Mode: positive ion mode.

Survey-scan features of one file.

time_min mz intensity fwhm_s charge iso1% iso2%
10.82 143.960 2.1e1 10 - - -
10.83 130.966 2.9e1 25 - - -
10.83 115.965 2.1e1 17 - - -
10.84 184.986 2.3e1 13 - - -
10.86 111.518 2.2e1 6 - - -
10.87 1016.527 4.4e1 9 - - -
10.88 110.018 3.0e1 18 - - -
10.88 1046.544 2.0e1 8 - - -
10.96 141.962 5.0e1 4 - - -
10.97 331.136 5.7e1 4 - - -
10.98 351.148 6.4e1 3 - - -
10.98 606.336 3.6e1 3 1 53 -
10.98 353.141 2.8e1 3 - - -
10.98 643.356 2.2e1 3 - - -
10.98 233.149 2.1e1 4 - - -
10.98 333.136 6.0e1 5 1 13 -
10.98 335.254 3.2e1 3 - - -
11.00 617.267 4.2e1 4 - - -
11.01 186.960 3.8e1 5 - - -
11.01 1016.541 3.5e1 6 - - -
11.04 494.323 5.0e1 4 - - -
11.04 128.954 3.0e1 4 - - -
11.04 430.890 4.8e1 4 - - -
11.05 139.988 3.1e1 19 - - -
11.06 141.963 3.1e1 4 - - -
11.06 143.960 2.0e1 12 - - -
11.09 355.281 4.7e1 4 - - -
11.09 499.326 4.2e1 3 1 26 -
11.09 263.235 4.2e1 4 - - -
11.09 696.414 3.8e1 4 1 38 -
11.09 337.272 3.7e1 4 - - -
11.10 661.374 3.1e1 4 1 39 -
11.10 368.152 2.9e1 3 - - -
11.13 992.502 3.2e1 3 - - -
11.14 559.169 7.9e1 7 1 48 104
11.14 1063.419 6.6e1 4 1 49 82
11.14 1032.487 5.4e1 4 - - -
11.14 991.486 5.1e1 3 - - -
11.14 155.003 2.0e1 6 - - -
11.15 307.190 4.5e1 3 - - -
11.15 494.315 3.9e1 3 - - -
11.15 1062.408 3.8e1 4 - - -
11.15 533.209 3.3e1 4 - - -
11.15 461.190 3.3e1 5 - - -
11.15 1067.447 3.2e1 4 - - -
11.15 563.168 2.8e1 6 - - -
11.15 110.020 2.2e1 4 - - -
11.15 247.055 2.1e1 3 - - -
11.15 558.162 9.0e1 6 - - -
11.15 467.122 4.8e1 5 - - -
11.15 461.180 3.2e1 5 - - -
11.16 259.208 4.5e1 5 - - -
11.16 300.977 3.4e1 4 - - -
11.16 469.118 2.3e1 3 - - -
11.16 775.428 2.1e1 8 - - -
11.17 158.961 4.9e1 23 1 18 -
11.19 115.964 2.2e1 19 - - -
11.20 982.539 7.5e1 5 - - -
11.20 130.969 2.0e1 7 - - -
11.21 410.195 3.4e1 3 - - -
11.21 577.205 2.2e1 3 - - -
11.21 536.203 2.1e1 4 - - -
11.22 534.211 3.4e1 4 - - -
11.22 139.987 3.0e1 12 - - -
11.23 494.324 3.6e1 4 - - -
11.23 471.148 3.1e1 5 - - -
11.23 370.160 2.3e1 3 - - -
11.23 460.284 2.3e1 4 - - -
11.23 128.952 2.3e1 10 - - -
11.24 1015.037 2.4e1 6 - - -
11.25 997.620 6.8e1 3 1 52 -
11.25 1014.791 3.0e1 6 - - -
11.25 143.958 2.3e1 4 - - -
11.26 1018.783 2.3e1 4 - - -
11.27 1061.646 9.0e1 3 1 76 24
11.27 547.288 6.7e1 4 2 76 -
11.27 546.786 5.5e1 3 - - -
11.27 502.323 4.4e1 3 - - -
11.27 1041.665 3.9e1 3 - - -
11.28 548.292 9.0e1 3 - - -
11.28 288.628 5.0e1 3 2 43 -
11.28 287.629 4.1e1 3 - - -
11.28 278.619 2.2e1 4 - - -
11.28 574.251 2.1e1 2 - - -
11.29 335.167 3.1e1 5 - - -
11.29 184.070 3.0e1 3 - - -
11.29 111.519 2.9e1 20 - - -
11.31 535.218 2.8e1 6 - - -
11.31 596.302 8.4e1 6 1 32 -
11.32 637.193 7.7e1 6 1 38 30
11.32 623.250 2.5e1 4 - - -
11.33 1147.516 3.1e1 2 - - -
11.34 1149.515 3.6e1 3 - - -
11.36 542.761 2.9e1 4 - - -
11.36 553.277 2.8e1 5 - - -
11.37 543.274 8.6e1 3 2 71 -
11.37 1036.594 7.8e1 5 1 66 -
11.37 355.281 7.8e1 5 - - -
11.37 568.231 7.2e1 4 - - -
11.37 539.301 6.6e1 4 - - -
11.37 471.228 5.6e1 4 - - -
11.37 243.210 5.2e1 5 - - -
11.37 515.320 5.2e1 4 1 27 -
11.37 533.354 4.5e1 4 - - -
11.37 406.177 3.3e1 4 - - -
11.37 229.142 2.0e1 6 - - -
11.37 544.267 7.9e1 4 2 41 -
11.37 511.253 7.3e1 3 - - -
11.37 569.242 5.7e1 5 1 39 64
11.37 286.121 3.2e1 4 - - -
11.37 553.270 2.2e1 4 - - -
11.37 504.264 2.1e1 3 - - -
11.38 100.507 3.1e1 31 - - -
11.38 732.302 3.1e1 3 - - -
11.39 696.409 4.5e1 5 - - -
11.40 130.965 2.5e1 14 - - -
11.42 139.990 2.8e1 13 - - -
11.42 128.954 2.2e1 6 - - -
11.42 110.018 3.2e1 5 - - -
11.42 115.964 2.3e1 22 - - -
11.42 775.426 2.2e1 7 - - -
11.47 229.046 7.3e1 5 - - -
11.47 1031.485 4.5e1 4 1 68 107
11.47 533.210 2.8e1 5 - - -
11.48 1010.499 9.6e1 4 - - -
11.48 275.199 7.1e1 6 - - -
11.48 558.162 6.5e1 6 - - -
11.48 559.166 6.5e1 4 - - -
11.48 1038.451 5.0e1 4 - - -
11.48 241.199 3.9e1 4 - - -
11.48 1063.413 3.4e1 4 1 103 -
11.48 991.494 3.3e1 4 - - -
11.48 211.034 3.0e1 5 - - -
11.48 562.180 2.8e1 3 - - -
11.48 247.054 2.7e1 5 - - -
11.48 259.204 9.4e1 5 - - -
11.48 558.172 7.0e1 6 - - -
11.48 1065.431 6.8e1 4 - - -
11.48 506.253 5.5e1 7 - - -
11.48 559.177 4.9e1 6 - - -
11.48 1004.516 4.5e1 5 1 74 -
11.48 392.175 3.8e1 4 - - -
11.48 413.205 3.7e1 6 - - -
11.48 155.005 3.4e1 5 - - -
11.48 467.113 3.3e1 4 - - -
11.48 532.210 3.0e1 3 - - -
11.48 1488.784 2.5e1 3 - - -
11.48 352.149 2.0e1 4 - - -
11.49 1067.432 5.6e1 4 - - -
11.49 534.208 4.8e1 5 - - -
11.49 560.178 4.5e1 5 - - -
11.49 563.176 4.5e1 4 - - -
11.49 241.193 4.2e1 4 - - -
11.49 1037.474 3.2e1 3 - - -
11.49 1007.523 2.5e1 5 - - -
11.50 997.619 8.8e1 4 1 68 -
11.50 337.269 6.6e1 4 - - -
11.50 1068.454 4.1e1 3 - - -
11.50 565.188 2.1e1 5 - - -
11.51 1024.578 9.5e1 6 1 60 -
11.51 261.225 2.3e1 5 - - -
11.51 300.973 2.2e1 4 - - -
11.52 1046.549 4.8e1 5 - - -
11.52 1078.486 2.2e1 3 - - -
11.53 540.754 3.8e1 3 2 61 -
11.53 548.291 8.5e1 4 2 50 -
11.53 541.755 4.5e1 2 - - -
11.53 288.624 3.9e1 4 - - -
11.53 619.255 3.8e1 4 1 34 -
11.53 576.261 2.8e1 4 - - -
11.53 1081.513 2.5e1 4 - - -
11.53 566.340 2.4e1 3 - - -
11.54 1061.650 9.3e1 3 1 73 -
11.54 547.289 6.2e1 3 - - -
11.54 287.625 5.4e1 3 2 34 -
11.54 288.629 4.5e1 4 - - -
11.54 619.242 4.5e1 3 - - -
11.54 289.629 2.3e1 5 - - -
11.54 279.635 2.0e1 3 - - -
11.55 1057.633 5.9e1 2 1 48 -
11.55 576.254 2.5e1 3 - - -
11.57 583.414 2.1e1 5 - - -
11.58 553.282 4.3e1 5 - - -
11.59 423.272 7.1e1 3 - - -
11.59 635.195 6.9e1 5 - - -
11.59 405.266 4.9e1 5 - - -
11.59 637.192 4.1e1 5 - - -
11.60 1149.510 6.0e1 3 - - -
11.60 286.118 4.5e1 5 - - -
11.60 405.261 4.1e1 6 - - -
11.60 1083.559 3.5e1 4 - - -
11.60 636.207 2.5e1 6 - - -
11.61 243.211 8.8e1 4 1 20 -
11.61 515.314 8.6e1 4 - - -
11.61 545.266 5.7e1 4 - - -
11.61 1082.540 5.5e1 3 - - -
11.61 601.269 5.0e1 5 - - -
11.61 406.183 3.2e1 3 - - -
11.61 572.235 2.8e1 3 - - -
11.61 407.180 2.5e1 4 - - -
